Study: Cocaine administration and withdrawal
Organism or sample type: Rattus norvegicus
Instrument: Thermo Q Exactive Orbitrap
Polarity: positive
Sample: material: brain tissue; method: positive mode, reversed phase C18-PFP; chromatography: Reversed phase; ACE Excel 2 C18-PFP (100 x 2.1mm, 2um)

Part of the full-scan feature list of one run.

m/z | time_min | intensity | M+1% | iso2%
756.0 | 2.80 | 4.5e4 | - | -
332.1 | 2.80 | 3.3e4 | - | -
149.1 | 2.80 | 8.7e4 | - | -
660.7 | 2.80 | 6.9e4 | - | -
683.6 | 2.80 | 5.1e4 | - | -
267.3 | 2.80 | 4.9e4 | - | -
131.2 | 2.80 | 4.2e4 | - | -
567.9 | 2.80 | 4.1e4 | - | -
334.2 | 2.80 | 3.4e4 | - | -
238.2 | 2.81 | 1.3e5 | - | -
825.2 | 2.81 | 1.3e5 | - | -
323.2 | 2.81 | 1.0e5 | 29 | -
301.3 | 2.81 | 6.5e4 | - | -
563.6 | 2.81 | 6.0e4 | - | -
499.3 | 2.81 | 4.4e4 | - | -
608.1 | 2.81 | 4.3e4 | 47 | -
239.2 | 2.81 | 4.2e4 | - | -
764.0 | 2.81 | 4.1e4 | - | -
240.2 | 2.81 | 4.0e4 | - | -
744.8 | 2.81 | 4.0e4 | - | -
745.7 | 2.81 | 3.9e4 | - | -
648.5 | 2.81 | 3.5e4 | - | -
753.0 | 2.81 | 9.2e4 | - | -
928.3 | 2.81 | 8.2e4 | 44 | -
742.8 | 2.81 | 7.7e4 | 57 | -
161.0 | 2.81 | 7.0e4 | - | -
321.3 | 2.81 | 5.9e4 | - | -
714.4 | 2.81 | 4.8e4 | - | -
531.6 | 2.81 | 3.9e4 | - | -
672.5 | 2.81 | 3.9e4 | - | -
993.8 | 2.81 | 3.4e4 | - | -
178.1 | 2.82 | 1.1e5 | - | -
536.1 | 2.82 | 6.9e4 | - | -
619.8 | 2.82 | 6.5e4 | 38 | -
897.5 | 2.82 | 6.2e4 | - | -
664.7 | 2.82 | 5.9e4 | - | -
980.7 | 2.82 | 5.8e4 | - | -
494.2 | 2.82 | 5.5e4 | - | -
941.9 | 2.82 | 4.1e4 | - | -
765.2 | 2.82 | 4.0e4 | - | -
969.4 | 2.83 | 1.0e5 | - | -
873.4 | 2.83 | 8.2e4 | - | -
971.6 | 2.83 | 7.3e4 | - | -
750.9 | 2.83 | 6.6e4 | - | -
803.9 | 2.83 | 6.4e4 | - | -
371.2 | 2.83 | 5.9e4 | - | -
95.5 | 2.83 | 5.2e4 | - | -
709.8 | 2.83 | 5.0e4 | - | -
630.0 | 2.83 | 4.9e4 | 61 | -
624.4 | 2.83 | 4.6e4 | - | -
857.8 | 2.83 | 4.2e4 | - | -
731.1 | 2.83 | 4.1e4 | - | -
767.2 | 2.83 | 4.0e4 | 77 | -
451.1 | 2.83 | 4.0e4 | - | -
530.5 | 2.83 | 4.0e4 | - | -
634.2 | 2.83 | 3.9e4 | - | -
893.6 | 2.83 | 3.6e4 | - | -
817.4 | 2.83 | 3.5e4 | - | -
459.1 | 2.83 | 3.4e4 | - | -
522.0 | 2.84 | 7.8e4 | - | -
872.7 | 2.84 | 6.6e4 | - | -
975.1 | 2.84 | 6.1e4 | - | -
647.9 | 2.84 | 6.1e4 | - | -
454.3 | 2.84 | 5.2e4 | - | -
440.4 | 2.84 | 4.7e4 | - | -
512.3 | 2.84 | 4.5e4 | - | -
402.2 | 2.84 | 4.5e4 | - | -
881.9 | 2.84 | 4.4e4 | - | -
858.7 | 2.84 | 4.2e4 | - | -
706.4 | 2.84 | 4.2e4 | - | -
600.5 | 2.84 | 4.2e4 | - | -
813.6 | 2.84 | 4.0e4 | - | -
818.9 | 2.84 | 3.3e4 | 78 | -
652.3 | 2.84 | 1.1e5 | - | -
869.0 | 2.84 | 6.3e4 | - | -
982.6 | 2.84 | 6.2e4 | - | -
980.3 | 2.84 | 5.9e4 | 69 | -
761.9 | 2.84 | 5.8e4 | 68 | -
563.2 | 2.84 | 5.2e4 | - | -
614.8 | 2.84 | 4.9e4 | - | -
257.2 | 2.84 | 4.2e4 | - | -
747.9 | 2.84 | 4.1e4 | - | -
486.3 | 2.84 | 3.9e4 | - | -
834.5 | 2.84 | 3.5e4 | - | -
727.4 | 2.85 | 1.5e5 | - | -
680.1 | 2.85 | 1.4e5 | 41 | 24
574.9 | 2.85 | 1.2e5 | 28 | -
605.5 | 2.85 | 7.6e4 | - | -
873.8 | 2.85 | 7.3e4 | - | -
340.3 | 2.85 | 6.0e4 | 38 | -
610.2 | 2.85 | 6.0e4 | - | -
733.1 | 2.85 | 5.1e4 | - | -
393.6 | 2.85 | 4.8e4 | - | -
675.4 | 2.85 | 4.8e4 | 48 | -
525.0 | 2.85 | 4.5e4 | - | -
430.4 | 2.85 | 4.5e4 | - | -
494.7 | 2.85 | 4.2e4 | - | -
827.9 | 2.85 | 4.2e4 | - | -
296.9 | 2.85 | 3.9e4 | - | -
793.5 | 2.85 | 3.8e4 | - | -
